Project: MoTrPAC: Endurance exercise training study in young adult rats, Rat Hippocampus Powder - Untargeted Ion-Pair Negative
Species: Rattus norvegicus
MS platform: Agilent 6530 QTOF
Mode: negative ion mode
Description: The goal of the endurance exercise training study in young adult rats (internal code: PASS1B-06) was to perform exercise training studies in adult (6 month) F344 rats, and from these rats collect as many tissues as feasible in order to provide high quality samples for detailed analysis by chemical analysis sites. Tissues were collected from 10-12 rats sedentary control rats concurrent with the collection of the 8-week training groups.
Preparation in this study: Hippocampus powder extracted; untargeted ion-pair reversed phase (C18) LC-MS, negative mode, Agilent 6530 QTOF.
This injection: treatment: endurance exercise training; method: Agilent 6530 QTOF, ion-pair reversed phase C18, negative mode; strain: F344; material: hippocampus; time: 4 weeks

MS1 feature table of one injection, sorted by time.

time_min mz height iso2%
7.23 698.078 3.7e3 52
7.23 954.615 2.7e3 -
7.23 1064.629 2.4e3 -
7.23 952.138 2.4e3 -
7.23 726.042 2.1e3 -
7.23 802.023 1.5e3 -
7.23 1023.620 1.4e3 -
7.23 543.062 1.4e3 -
7.23 766.089 1.3e3 -
7.23 1075.614 1.1e3 -
7.25 783.063 2.2e3 -
7.25 196.029 1.6e3 -
7.25 804.043 1.5e3 -
7.25 730.088 1.3e3 -
7.25 842.073 1.3e3 -
7.25 902.089 1.2e3 -
7.25 826.105 1.2e3 -
7.25 831.132 1.2e3 -
7.25 660.008 1.0e3 -
7.25 800.027 1.0e3 -
7.27 508.109 1.7e3 -
7.27 1177.162 1.2e3 -
7.27 798.026 1.1e3 -
7.27 1108.117 1.1e3 -
7.27 1141.103 1.1e3 -
7.28 1029.115 3.4e3 -
7.28 61.990 3.2e3 -
7.28 1023.103 2.1e3 -
7.28 603.049 1.4e3 -
7.28 611.144 1.0e3 -
7.30 1105.109 2.1e3 -
7.30 1127.096 1.9e3 -
7.30 960.078 1.6e3 -
7.30 863.104 9.6e2 -
7.32 259.023 3.7e3 -
7.32 519.053 3.5e3 -
7.32 1064.072 1.9e3 -
7.32 502.017 1.7e3 -
7.32 404.048 1.6e3 -
7.32 426.030 1.4e3 -
7.32 407.023 1.1e3 -
7.32 1042.084 9.6e2 -
7.32 1078.084 9.5e2 -
7.33 604.056 3.7e3 -
7.33 966.094 1.8e3 -
7.33 667.079 1.7e3 -
7.33 566.108 1.3e3 -
7.33 949.089 1.0e3 -
7.35 59.015 2.4e3 -
7.35 927.107 1.1e3 -
7.35 344.028 1.0e3 -
7.35 421.970 1.0e3 -
7.35 282.958 9.7e2 -
7.37 508.032 1.4e3 -
7.37 1040.038 1.3e3 -
7.37 886.066 1.1e3 -
7.37 787.027 9.4e2 -
7.37 1062.014 9.4e2 -
7.38 217.004 1.5e3 -
7.38 520.996 1.3e3 -
7.38 420.014 1.1e3 -
7.40 130.945 3.7e3 -
7.40 504.999 2.1e3 -
7.40 173.010 1.6e3 -
7.40 587.002 1.3e3 -
7.40 603.000 1.1e3 -
7.43 498.984 1.5e3 -
7.43 700.115 1.5e3 -
7.45 552.065 2.3e3 -
7.45 511.019 1.9e3 -
7.45 574.044 1.4e3 -
7.47 229.012 3.8e3 -
7.47 497.001 1.7e3 -
7.47 914.100 1.2e3 -
7.47 439.983 1.0e3 -
7.48 481.008 3.2e3 -
7.48 1052.947 1.2e3 -
7.48 562.982 1.0e3 -
7.48 726.972 1.0e3 -
7.50 103.004 2.7e3 -
7.50 459.030 2.5e3 -
7.50 607.000 2.4e3 -
7.50 1024.005 1.8e3 -
7.50 187.982 1.7e3 -
7.50 601.107 1.5e3 -
7.52 281.080 2.2e3 -
7.52 602.108 1.4e3 -
7.52 355.005 1.0e3 -
7.53 350.109 2.6e3 -
7.53 578.993 1.7e3 -
7.53 580.127 1.6e3 -
7.53 484.083 1.3e3 -
7.53 550.111 1.2e3 -
7.53 342.074 1.1e3 -
7.53 87.010 1.0e3 -
7.53 565.985 9.7e2 -
7.53 476.104 9.2e2 -
7.55 654.991 1.1e3 -
7.55 572.095 1.1e3 -
7.55 115.921 9.7e2 -
7.55 415.004 9.5e2 -
7.57 490.989 1.4e3 -
7.57 132.923 1.3e3 -
7.57 548.990 1.2e3 -
7.57 1037.934 1.2e3 -
7.57 425.001 9.5e2 -
7.58 511.024 2.0e3 -
7.58 473.033 1.1e3 -
7.58 390.144 1.0e3 -
7.58 432.112 9.3e2 -
7.60 221.031 1.8e3 -
7.60 572.989 1.5e3 -
7.60 408.981 1.0e3 -
7.62 214.182 1.8e3 -
7.62 456.993 1.2e3 -
7.63 423.001 2.0e3 -
7.63 463.012 1.6e3 -
7.63 586.999 1.4e3 -
7.63 372.171 1.3e3 -
7.63 580.985 1.3e3 -
7.65 116.929 4.1e3 -
7.65 131.945 1.2e3 -
7.65 387.025 1.0e3 -
7.65 577.021 1.0e3 -
7.65 141.017 9.8e2 -
7.67 622.118 1.7e3 -
7.67 500.005 1.5e3 -
7.67 119.947 1.3e3 -
7.67 555.034 1.3e3 -
7.67 558.068 1.2e3 -
7.67 346.296 1.2e3 -
7.67 644.095 1.1e3 -
7.67 454.173 9.5e2 -
7.68 779.183 4.2e3 -
7.68 482.082 4.1e3 -
7.68 478.024 3.8e3 -
7.68 476.068 3.3e3 -
7.68 630.098 2.9e3 -
7.68 726.099 2.7e3 -
7.68 564.086 2.4e3 -
7.68 748.083 2.0e3 -
7.68 801.165 2.0e3 -
7.68 685.153 1.8e3 -
7.68 652.077 1.8e3 -
7.68 823.147 1.4e3 -
7.68 571.030 1.4e3 -
7.68 532.999 1.1e3 -
7.68 742.067 9.7e2 -
7.68 956.117 9.3e2 -
7.70 303.032 2.8e3 -
7.70 498.053 2.7e3 -
7.70 757.203 2.4e3 -
7.70 463.076 1.9e3 -
7.70 912.107 1.7e3 -
7.70 485.056 1.4e3 -
7.70 1008.112 1.3e3 -
7.70 1039.213 1.0e3 -
7.70 550.106 9.9e2 -
7.70 1061.194 9.7e2 -
7.70 1083.171 9.4e2 -
7.72 607.025 3.9e3 -
7.72 986.133 3.3e3 37
7.72 942.121 2.4e3 -
7.72 578.194 1.7e3 -
7.72 982.019 1.6e3 -
7.72 889.043 1.5e3 -
7.72 651.035 1.5e3 -
7.72 511.227 1.3e3 -
7.72 566.082 1.2e3 -
7.72 780.063 1.1e3 -
7.72 496.193 1.0e3 -
7.72 890.130 1.0e3 -
7.72 802.055 9.6e2 -
7.73 585.044 4.1e3 -
7.73 363.007 3.5e3 -
7.73 438.994 3.0e3 -
7.73 920.136 2.6e3 -
7.73 445.010 2.6e3 -
7.73 520.997 2.1e3 -
7.73 489.039 2.1e3 -
7.73 358.948 2.0e3 -
7.73 639.003 2.0e3 -
7.73 423.027 1.9e3 -
7.73 563.015 1.8e3 -
7.73 867.057 1.6e3 -
7.73 603.001 1.6e3 -
7.73 381.010 1.5e3 -
7.73 823.044 1.5e3 -
7.73 511.019 1.4e3 -
7.73 676.077 1.4e3 -
7.73 609.016 1.2e3 -
7.73 306.075 1.1e3 -
7.73 845.070 1.1e3 -
7.73 698.054 1.1e3 -
7.73 955.032 9.6e2 -
7.75 541.034 4.1e3 -
7.75 429.020 3.7e3 -
7.75 563.061 2.8e3 -
7.75 527.009 1.9e3 -
7.75 592.056 1.2e3 -
